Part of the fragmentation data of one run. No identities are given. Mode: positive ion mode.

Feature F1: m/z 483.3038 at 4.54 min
{483.304 = 100 / 481.326 = 1 / 481.271 = 1 / 480.800 = 5 / 480.294 = 3 / 289.163 = 2 / 177.111 = 2 / 133.082 = 3 / 89.053 = 3 / 85.098 = 1}

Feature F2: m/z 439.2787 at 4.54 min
{439.278 = 100 / 437.776 = 1 / 437.268 = 2 / 436.770 = 3 / 333.184 = 1 / 177.109 = 3 / 155.099 = 1 / 133.082 = 6 / 89.054 = 5 / 85.095 = 1}

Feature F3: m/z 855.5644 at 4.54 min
{855.563 = 100 / 852.611 = 1 / 851.602 = 1 / 835.587 = 1 / 133.082 = 1 / 89.053 = 1}

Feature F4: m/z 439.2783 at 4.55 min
{439.278 = 100 / 437.282 = 1 / 436.773 = 3 / 436.270 = 1 / 428.288 = 1 / 358.208 = 1 / 177.109 = 2 / 133.083 = 5 / 89.055 = 2 / 85.096 = 2}

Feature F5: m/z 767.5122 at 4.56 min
{767.512 = 100 / 763.567 = 1 / 366.145 = 1 / 365.137 = 1}

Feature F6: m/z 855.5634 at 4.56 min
{855.563 = 100 / 853.614 = 1 / 852.624 = 1 / 851.624 = 2 / 827.023 = 1 / 365.134 = 1 / 142.165 = 1 / 89.054 = 1}

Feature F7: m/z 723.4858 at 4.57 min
{723.485 = 100 / 721.470 = 1 / 720.535 = 1 / 381.107 = 1}

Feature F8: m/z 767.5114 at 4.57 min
{767.511 = 100 / 763.551 = 1 / 427.102 = 1 / 365.133 = 1}

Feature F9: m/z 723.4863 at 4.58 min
{723.486 = 100 / 720.529 = 1 / 381.114 = 1 / 365.137 = 1}

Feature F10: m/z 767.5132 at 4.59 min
{767.512 = 100 / 427.104 = 1 / 366.139 = 1 / 365.136 = 3 / 291.231 = 1 / 247.204 = 1 / 221.136 = 1 / 188.101 = 1 / 177.110 = 2 / 133.081 = 2}

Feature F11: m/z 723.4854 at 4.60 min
{723.486 = 100 / 495.253 = 1 / 381.110 = 1 / 365.133 = 1 / 291.230 = 2 / 247.206 = 1 / 221.138 = 1 / 177.110 = 3 / 165.088 = 1 / 133.082 = 3}

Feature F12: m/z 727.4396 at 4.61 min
{727.435 = 100 / 725.461 = 8 / 724.954 = 14 / 724.489 = 14 / 724.430 = 3 / 723.486 = 9 / 247.206 = 2 / 177.110 = 4 / 133.082 = 5 / 89.053 = 3}

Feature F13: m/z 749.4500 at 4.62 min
{749.447 = 100 / 747.469 = 11 / 746.968 = 14 / 746.435 = 2 / 716.445 = 2 / 265.163 = 2 / 221.136 = 2 / 177.109 = 5 / 133.083 = 5 / 89.054 = 3}

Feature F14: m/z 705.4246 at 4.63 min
{705.422 = 100 / 703.446 = 8 / 702.943 = 12 / 702.415 = 3 / 366.139 = 2 / 365.136 = 10 / 247.206 = 2 / 221.138 = 2 / 177.111 = 4 / 133.082 = 4}

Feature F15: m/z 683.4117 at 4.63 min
{683.408 = 100 / 681.436 = 8 / 680.927 = 9 / 680.465 = 10 / 679.461 = 4 / 291.232 = 2 / 221.138 = 2 / 177.110 = 4 / 133.082 = 6 / 89.054 = 2}

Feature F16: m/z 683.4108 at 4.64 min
{683.409 = 100 / 681.432 = 6 / 680.931 = 7 / 680.465 = 6 / 680.397 = 4 / 679.464 = 2 / 291.234 = 2 / 177.112 = 4 / 133.082 = 4 / 89.054 = 3}

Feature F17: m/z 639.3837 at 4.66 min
{639.381 = 100 / 637.410 = 7 / 636.900 = 5 / 636.439 = 8 / 635.433 = 2 / 247.206 = 2 / 188.101 = 2 / 177.108 = 3 / 133.083 = 4 / 89.054 = 2}

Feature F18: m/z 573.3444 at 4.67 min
{573.343 = 100 / 571.352 = 3 / 570.872 = 3 / 570.840 = 2 / 570.667 = 2 / 570.336 = 5 / 291.232 = 2 / 221.135 = 2 / 177.109 = 3 / 133.082 = 3}

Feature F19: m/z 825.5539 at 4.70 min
{825.554 = 100 / 823.499 = 1 / 823.005 = 4 / 822.604 = 1 / 822.494 = 5 / 822.437 = 1 / 821.607 = 1 / 380.762 = 1 / 305.261 = 1 / 146.093 = 1}

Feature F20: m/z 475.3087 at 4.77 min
{475.307 = 100 / 473.345 = 34 / 472.807 = 2 / 472.297 = 3 / 402.453 = 2 / 219.118 = 2 / 177.111 = 4 / 165.092 = 3 / 164.104 = 2 / 133.082 = 4}

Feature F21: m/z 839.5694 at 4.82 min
{839.572 = 100 / 837.551 = 1 / 835.618 = 1 / 745.613 = 1 / 736.281 = 1 / 312.206 = 1 / 188.116 = 1}

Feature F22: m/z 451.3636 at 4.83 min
{273.243 = 28 / 229.219 = 65 / 199.121 = 33 / 185.189 = 38 / 177.111 = 34 / 141.163 = 31 / 133.081 = 30 / 99.111 = 67 / 89.054 = 100 / 85.095 = 55}

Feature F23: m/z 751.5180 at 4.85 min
{751.518 = 100 / 749.504 = 1}

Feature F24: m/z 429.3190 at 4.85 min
{429.319 = 100 / 133.083 = 1}

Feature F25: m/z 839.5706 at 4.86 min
{839.567 = 100 / 837.551 = 3 / 836.620 = 2 / 835.615 = 2 / 818.584 = 1 / 133.084 = 1}

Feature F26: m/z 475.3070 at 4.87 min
{475.306 = 100 / 473.343 = 23 / 472.801 = 1 / 464.317 = 1 / 188.101 = 1 / 177.110 = 2 / 166.086 = 2 / 133.083 = 5 / 117.085 = 1 / 89.053 = 2}

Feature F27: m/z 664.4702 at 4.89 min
{664.469 = 34 / 663.465 = 100}

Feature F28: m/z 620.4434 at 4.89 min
{620.442 = 100 / 617.427 = 2 / 558.021 = 2 / 540.006 = 4 / 321.240 = 5}

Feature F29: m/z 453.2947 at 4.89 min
{453.292 = 100 / 450.781 = 2 / 450.279 = 1 / 351.202 = 1 / 199.120 = 1 / 177.109 = 3 / 133.082 = 6 / 113.128 = 2 / 89.054 = 5 / 85.095 = 2}

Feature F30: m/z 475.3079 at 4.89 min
{475.306 = 100 / 473.344 = 40 / 472.793 = 2 / 472.294 = 4 / 464.316 = 2 / 177.108 = 2 / 155.096 = 2 / 133.081 = 6 / 117.086 = 2 / 89.054 = 3}

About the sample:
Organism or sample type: Homo sapiens
Instrument: maXis
Sample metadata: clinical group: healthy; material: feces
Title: DrugMetabolism
